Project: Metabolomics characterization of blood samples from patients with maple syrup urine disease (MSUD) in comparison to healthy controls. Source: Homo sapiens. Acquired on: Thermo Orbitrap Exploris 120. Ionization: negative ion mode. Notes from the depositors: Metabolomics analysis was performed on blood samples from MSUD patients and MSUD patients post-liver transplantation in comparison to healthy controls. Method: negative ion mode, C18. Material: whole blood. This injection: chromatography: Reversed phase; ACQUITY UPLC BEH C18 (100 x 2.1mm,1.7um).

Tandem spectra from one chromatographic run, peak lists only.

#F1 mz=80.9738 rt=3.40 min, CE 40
58.980; 100 | 66.163; 91

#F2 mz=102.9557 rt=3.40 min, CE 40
74.993; 100 | 80.131; 78

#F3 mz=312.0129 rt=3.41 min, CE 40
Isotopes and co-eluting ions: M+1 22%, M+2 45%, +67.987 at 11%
83.993; 7 | 111.988; 11 | 125.018; 5 | 129.998; 6 | 139.983; 17 | 157.994; 100 | 158.996; 14 | 159.992; 4 | 181.005; 6 | 198.033; 13 | 217.985; 11 | 220.001; 9 | 238.012; 11 | 284.022; 8 | 312.015; 77

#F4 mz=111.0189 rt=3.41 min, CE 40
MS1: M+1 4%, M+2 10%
80.053; 15 | 91.995; 14 | 111.019; 100

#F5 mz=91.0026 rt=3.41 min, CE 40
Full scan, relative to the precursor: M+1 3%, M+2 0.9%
78.453; 100

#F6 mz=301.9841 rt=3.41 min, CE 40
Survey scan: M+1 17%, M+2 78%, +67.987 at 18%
92.959; 8 | 101.959; 8 | 110.926; 6 | 129.890; 4 | 129.954; 21 | 147.965; 80 | 148.966; 10 | 149.963; 18 | 192.007; 11 | 196.026; 4 | 215.222; 10 | 217.986; 37 | 218.987; 9 | 220.002; 29 | 221.005; 6 | 238.013; 31 | 239.015; 5 | 273.990; 6 | 275.987; 6 | 301.984; 100

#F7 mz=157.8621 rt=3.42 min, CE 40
61.987; 7 | 70.998; 12 | 86.993; 20 | 100.933; 2 | 102.988; 32 | 103.989; 2 | 114.988; 18 | 115.920; 2 | 122.893; 3 | 125.872; 10 | 127.869; 4 | 130.983; 100 | 131.984; 8 | 141.867; 2 | 157.862; 13

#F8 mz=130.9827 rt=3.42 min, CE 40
102.988; 100 | 115.919; 67

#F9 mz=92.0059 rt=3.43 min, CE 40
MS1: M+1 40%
70.904; 100

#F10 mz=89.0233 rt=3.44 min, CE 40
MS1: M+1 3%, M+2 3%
71.013; 3 | 87.008; 2 | 89.023; 100

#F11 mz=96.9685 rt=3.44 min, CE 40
78.958; 100 | 79.956; 10 | 92.004; 3

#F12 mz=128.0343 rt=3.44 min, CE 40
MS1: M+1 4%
54.212; 17 | 128.035; 100

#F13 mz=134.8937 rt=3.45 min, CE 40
92.024; 26 | 99.925; 5 | 134.894; 100

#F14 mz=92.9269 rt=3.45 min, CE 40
55.909; 11 | 57.099; 8 | 66.424; 8 | 77.404; 9 | 81.527; 8 | 92.927; 100

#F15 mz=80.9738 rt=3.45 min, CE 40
55.440; 100

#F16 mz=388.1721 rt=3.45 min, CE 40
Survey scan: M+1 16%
128.034; 100 | 130.086; 23 | 159.975; 7 | 183.106; 9 | 197.129; 44 | 241.119; 70 | 242.122; 9 | 339.845; 9 | 352.144; 12 | 370.157; 9 | 388.175; 64

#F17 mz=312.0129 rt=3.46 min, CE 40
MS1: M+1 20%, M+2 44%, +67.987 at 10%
68.968; 5 | 83.993; 9 | 111.988; 17 | 125.016; 7 | 139.983; 22 | 157.993; 100 | 158.995; 12 | 159.991; 8 | 181.005; 6 | 198.030; 9 | 217.986; 10 | 238.012; 11 | 284.020; 10 | 312.014; 64

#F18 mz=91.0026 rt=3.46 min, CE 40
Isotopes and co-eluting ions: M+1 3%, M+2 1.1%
90.932; 100

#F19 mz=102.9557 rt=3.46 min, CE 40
56.469; 100

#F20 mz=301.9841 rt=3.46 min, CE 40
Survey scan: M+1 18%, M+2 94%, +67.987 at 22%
59.037; 5 | 80.068; 5 | 92.958; 10 | 101.958; 12 | 129.954; 38 | 131.951; 8 | 147.965; 84 | 148.966; 12 | 149.962; 22 | 192.007; 11 | 217.986; 47 | 218.988; 8 | 220.004; 37 | 221.999; 11 | 238.013; 36 | 260.884; 7 | 273.987; 10 | 289.735; 7 | 301.984; 100

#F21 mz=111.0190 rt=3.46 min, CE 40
70.541; 15 | 111.019; 100

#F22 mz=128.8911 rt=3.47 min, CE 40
61.987; 6 | 80.088; 6 | 88.039; 8 | 102.987; 15 | 128.891; 100

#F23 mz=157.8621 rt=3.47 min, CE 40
61.987; 9 | 70.998; 10 | 86.993; 21 | 100.932; 2 | 102.988; 32 | 114.988; 20 | 125.872; 8 | 127.869; 3 | 130.983; 100 | 131.984; 6 | 141.867; 2 | 157.862; 13

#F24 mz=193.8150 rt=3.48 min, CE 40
158.846; 10 | 160.841; 100 | 193.815; 4

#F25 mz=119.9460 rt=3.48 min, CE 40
53.715; 7 | 61.987; 100 | 76.964; 10 | 92.959; 31 | 111.274; 8

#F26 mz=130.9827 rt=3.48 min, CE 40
102.988; 100 | 104.984; 44 | 114.925; 39 | 115.920; 94

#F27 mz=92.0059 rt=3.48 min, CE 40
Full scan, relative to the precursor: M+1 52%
54.960; 80 | 57.047; 87 | 80.001; 100 | 80.065; 100

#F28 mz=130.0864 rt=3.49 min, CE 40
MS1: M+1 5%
100.086; 8 | 102.987; 30 | 109.940; 7 | 130.086; 100

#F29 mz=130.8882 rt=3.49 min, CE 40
102.987; 18 | 115.920; 9 | 130.888; 100

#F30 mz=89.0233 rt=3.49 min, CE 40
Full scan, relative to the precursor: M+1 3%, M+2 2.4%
55.941; 1 | 71.013; 2 | 87.008; 2 | 89.023; 100

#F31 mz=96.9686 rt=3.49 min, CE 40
78.958; 100 | 79.956; 10

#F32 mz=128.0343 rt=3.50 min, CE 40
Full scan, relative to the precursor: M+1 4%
71.487; 12 | 80.045; 13 | 103.767; 12 | 128.035; 100

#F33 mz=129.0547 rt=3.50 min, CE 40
85.065; 20 | 94.071; 21 | 102.988; 100

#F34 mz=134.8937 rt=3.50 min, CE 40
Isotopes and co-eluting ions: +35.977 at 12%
92.024; 24 | 99.925; 5 | 134.894; 100

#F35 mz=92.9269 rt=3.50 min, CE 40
89.901; 10 | 92.927; 100

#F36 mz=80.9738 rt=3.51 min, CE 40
52.176; 89 | 52.477; 77 | 52.826; 90 | 53.101; 93 | 55.702; 100 | 55.862; 90 | 56.304; 96 | 60.578; 87 | 62.248; 89 | 64.518; 80 | 65.640; 86 | 69.202; 99 | 74.308; 77 | 75.091; 78 | 76.502; 83

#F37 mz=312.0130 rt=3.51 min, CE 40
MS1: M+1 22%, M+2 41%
95.992; 9 | 111.988; 18 | 139.983; 36 | 157.993; 100 | 158.994; 12 | 198.034; 17 | 217.989; 11 | 220.002; 12 | 238.011; 15 | 286.254; 9 | 303.049; 26 | 303.137; 30 | 312.015; 91

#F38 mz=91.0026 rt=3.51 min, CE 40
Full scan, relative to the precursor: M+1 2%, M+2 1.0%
90.933; 85 | 91.028; 100

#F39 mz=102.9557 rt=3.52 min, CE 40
60.969; 100 | 63.173; 72 | 67.373; 83 | 67.665; 82 | 80.630; 79 | 85.426; 81

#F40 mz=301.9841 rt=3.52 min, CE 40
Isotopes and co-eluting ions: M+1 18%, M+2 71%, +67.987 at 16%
101.959; 12 | 129.955; 27 | 147.965; 76 | 148.964; 9 | 149.962; 18 | 192.008; 10 | 215.830; 7 | 217.986; 47 | 218.989; 10 | 220.003; 39 | 238.013; 33 | 301.985; 100
